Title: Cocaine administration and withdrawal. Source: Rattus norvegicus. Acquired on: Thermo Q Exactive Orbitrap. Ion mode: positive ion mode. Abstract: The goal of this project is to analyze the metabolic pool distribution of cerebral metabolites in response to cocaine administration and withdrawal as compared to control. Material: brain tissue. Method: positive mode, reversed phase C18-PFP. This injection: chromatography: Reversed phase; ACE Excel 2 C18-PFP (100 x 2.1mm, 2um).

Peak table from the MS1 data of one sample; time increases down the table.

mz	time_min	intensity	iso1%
840.2	4.20	4.3e4	70
709.4	4.20	9.0e4	-
473.4	4.20	5.2e4	-
789.9	4.20	5.1e4	-
462.0	4.20	4.8e4	-
796.4	4.20	3.9e4	-
936.3	4.20	3.5e4	-
952.1	4.20	3.4e4	-
949.4	4.20	3.4e4	-
864.3	4.21	8.7e4	-
286.3	4.21	7.7e4	-
950.2	4.21	6.7e4	40
847.4	4.21	5.9e4	-
928.4	4.21	5.7e4	-
329.7	4.21	4.8e4	-
885.1	4.21	4.7e4	-
886.2	4.21	4.7e4	44
941.2	4.21	4.6e4	-
287.3	4.21	4.6e4	-
467.4	4.21	3.5e4	-
865.4	4.22	1.2e5	-
937.3	4.22	7.7e4	-
882.5	4.22	6.5e4	41
784.4	4.22	5.6e4	-
957.4	4.22	3.3e4	75
391.6	4.22	3.0e4	-
731.6	4.23	1.1e5	48
938.6	4.23	8.8e4	-
953.6	4.23	8.2e4	70
936.9	4.23	6.7e4	-
294.2	4.23	6.0e4	-
934.9	4.23	5.8e4	74
951.0	4.23	5.7e4	-
489.1	4.23	5.6e4	-
495.5	4.23	5.5e4	-
961.6	4.23	5.4e4	84
482.4	4.23	5.1e4	-
494.5	4.23	4.6e4	-
947.6	4.23	4.0e4	-
873.2	4.23	3.6e4	-
391.0	4.23	3.2e4	-
364.4	4.23	3.2e4	-
938.0	4.23	1.0e5	-
845.9	4.23	9.4e4	-
724.8	4.23	5.4e4	-
965.2	4.23	4.6e4	-
487.8	4.23	3.9e4	-
954.2	4.23	3.5e4	-
955.1	4.23	3.4e4	-
902.2	4.23	3.4e4	-
962.1	4.23	3.2e4	76
945.2	4.24	4.2e4	-
918.7	4.25	3.4e4	-
206.7	4.25	3.1e4	-
502.7	4.25	7.0e4	-
491.3	4.25	5.2e4	35
497.1	4.25	4.9e4	39
753.5	4.26	5.7e4	14
510.1	4.26	4.5e4	-
503.6	4.26	4.1e4	-
390.2	4.26	3.2e4	-
523.2	4.27	1.3e5	-
913.9	4.27	1.1e5	74
916.7	4.27	1.2e5	-
524.7	4.27	6.9e4	-
518.5	4.27	5.7e4	-
980.3	4.27	5.1e4	-
982.9	4.27	4.7e4	69
506.1	4.27	4.4e4	-
232.1	4.27	3.6e4	-
775.3	4.27	3.3e4	-
984.5	4.28	1.3e5	36
993.4	4.28	8.5e4	50
517.5	4.28	5.6e4	-
160.3	4.28	5.3e4	-
764.3	4.28	5.2e4	-
511.5	4.28	4.6e4	-
117.2	4.28	3.9e4	-
891.6	4.28	3.9e4	-
996.2	4.28	3.8e4	65
991.5	4.28	3.7e4	-
987.2	4.29	1.2e5	75
307.2	4.29	9.4e4	-
178.0	4.29	8.7e4	-
986.4	4.29	8.7e4	-
981.0	4.29	8.6e4	-
974.9	4.29	7.3e4	39
992.0	4.29	4.3e4	-
996.6	4.29	4.1e4	-
208.1	4.29	3.7e4	-
324.2	4.29	3.5e4	-
532.1	4.30	6.0e4	-
526.4	4.30	5.1e4	22
797.4	4.30	4.5e4	52
971.3	4.30	3.7e4	-
533.2	4.30	6.7e4	-
329.4	4.30	3.0e4	-
95.5	4.31	7.4e4	-
546.8	4.32	9.5e4	-
541.1	4.32	8.7e4	26
554.1	4.32	7.1e4	28
547.9	4.32	6.7e4	31
819.6	4.32	4.4e4	-
535.5	4.32	4.2e4	-
206.9	4.32	4.0e4	-
541.7	4.32	3.7e4	-
380.4	4.33	4.1e4	-
556.2	4.33	3.2e4	-
561.4	4.34	6.9e4	-
562.4	4.34	6.6e4	-
550.0	4.34	4.9e4	29
958.1	4.34	4.8e4	77
851.3	4.34	3.5e4	-
953.9	4.35	9.5e4	36
967.3	4.35	4.2e4	-
969.3	4.35	3.4e4	-
945.5	4.35	3.4e4	-
964.9	4.35	3.4e4	-
570.8	4.35	7.2e4	18
938.3	4.35	4.1e4	-
576.9	4.35	3.6e4	-
969.8	4.35	3.5e4	-
576.2	4.36	7.3e4	-
441.0	4.36	4.2e4	-
570.2	4.36	4.1e4	-
863.8	4.36	3.4e4	-
960.1	4.36	3.3e4	-
442.2	4.36	3.1e4	46
231.0	4.37	5.1e4	-
582.5	4.37	3.2e4	-
242.0	4.37	1.3e5	-
597.1	4.37	1.2e5	33
452.2	4.37	5.4e4	28
585.3	4.37	4.3e4	-
207.1	4.37	3.6e4	-
447.8	4.37	3.2e4	-
596.5	4.38	1.2e5	-
591.8	4.38	5.6e4	44
933.0	4.38	5.5e4	-
927.7	4.38	4.8e4	-
865.3	4.38	4.2e4	-
868.6	4.38	3.8e4	-
579.4	4.38	3.4e4	42
885.8	4.38	3.1e4	-
930.2	4.39	8.4e4	-
454.4	4.39	7.0e4	34
994.8	4.39	6.3e4	94
330.1	4.39	4.4e4	-
854.7	4.39	4.3e4	-
953.2	4.39	3.5e4	-
927.2	4.40	1.3e5	60
929.7	4.40	1.1e5	-
919.5	4.40	9.2e4	-
996.9	4.40	8.5e4	90
463.1	4.40	8.3e4	41
944.3	4.40	7.3e4	-
605.6	4.40	6.3e4	-
860.4	4.40	6.1e4	-
933.8	4.40	6.0e4	43
985.9	4.40	5.8e4	-
866.3	4.40	5.6e4	47
935.8	4.40	5.6e4	64
979.6	4.40	5.0e4	-
932.5	4.40	4.9e4	-
870.6	4.40	3.6e4	-
759.5	4.40	3.5e4	-
957.3	4.40	3.2e4	-
925.7	4.40	3.0e4	-
474.5	4.41	6.8e4	24
473.7	4.41	6.5e4	-
938.0	4.41	6.2e4	-
976.2	4.41	6.0e4	-
928.8	4.41	5.8e4	-
932.2	4.41	3.9e4	-
833.3	4.41	3.7e4	-
746.4	4.41	3.7e4	-
964.1	4.41	3.4e4	-
469.8	4.41	3.1e4	-
627.5	4.41	4.9e4	-
614.4	4.41	4.3e4	-
465.5	4.41	3.7e4	-
485.1	4.42	1.3e5	36
230.2	4.42	4.9e4	-
980.2	4.42	3.7e4	-
192.1	4.42	3.6e4	-
993.2	4.42	3.2e4	-
952.4	4.42	3.2e4	-
982.7	4.43	1.1e5	-
640.6	4.43	8.5e4	-
480.5	4.43	4.5e4	-
476.6	4.43	4.2e4	-
634.8	4.43	4.2e4	-
977.3	4.43	8.6e4	47
970.9	4.43	7.5e4	-
481.2	4.43	3.7e4	-
993.6	4.43	3.4e4	-
971.3	4.44	1.2e5	21
491.7	4.44	6.8e4	-
984.5	4.44	6.3e4	-
483.2	4.44	6.0e4	-
